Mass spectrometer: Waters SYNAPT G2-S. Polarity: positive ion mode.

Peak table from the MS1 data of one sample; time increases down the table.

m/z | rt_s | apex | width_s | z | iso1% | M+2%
217.121 | 320 | 9.6e1 | 12 | - | - | -
135.956 | 320 | 9.5e1 | 13 | - | - | -
212.901 | 320 | 9.1e1 | 17 | - | - | -
319.086 | 320 | 8.9e1 | 9 | - | - | -
195.936 | 320 | 8.8e1 | 15 | - | - | -
180.907 | 321 | 1.4e2 | 13 | - | - | -
158.978 | 321 | 1.3e2 | 11 | - | - | -
212.935 | 321 | 1.3e2 | 42 | - | - | -
191.915 | 321 | 1.2e2 | 17 | - | - | -
369.083 | 321 | 1.1e2 | 9 | - | - | -
184.884 | 321 | 9.8e1 | 21 | - | - | -
223.063 | 322 | 1.9e2 | 9 | - | - | -
192.980 | 322 | 1.2e2 | 18 | - | - | -
282.220 | 322 | 1.1e2 | 18 | - | - | -
286.889 | 322 | 1.0e2 | 13 | - | - | -
240.888 | 322 | 1.0e2 | 10 | - | - | -
195.120 | 323 | 2.0e2 | 40 | - | - | -
176.971 | 323 | 1.8e2 | 12 | - | - | -
195.919 | 323 | 1.5e2 | 12 | - | - | -
264.912 | 323 | 1.4e2 | 62 | - | - | -
198.916 | 323 | 1.4e2 | 12 | - | - | -
216.928 | 323 | 1.3e2 | 14 | - | - | -
167.019 | 323 | 1.3e2 | 24 | - | - | -
198.923 | 323 | 1.2e2 | 10 | - | - | -
423.129 | 323 | 9.4e1 | 23 | - | - | -
122.972 | 323 | 9.3e1 | 21 | - | - | -
150.026 | 323 | 9.0e1 | 18 | - | - | -
132.980 | 323 | 8.9e1 | 13 | - | - | -
256.902 | 324 | 1.1e2 | 12 | - | - | -
182.962 | 325 | 2.2e2 | 14 | - | - | -
172.952 | 325 | 1.6e2 | 26 | - | - | -
293.108 | 325 | 1.5e2 | 19 | - | - | -
185.030 | 325 | 1.4e2 | 9 | - | - | -
297.082 | 325 | 1.3e2 | 12 | - | - | -
278.833 | 325 | 9.1e1 | 11 | - | - | -
184.929 | 326 | 2.2e2 | 8 | - | - | -
193.929 | 326 | 2.0e2 | 37 | - | - | -
208.955 | 326 | 1.2e2 | 29 | - | - | -
336.878 | 326 | 1.0e2 | 14 | - | - | -
244.914 | 327 | 1.4e2 | 9 | - | - | -
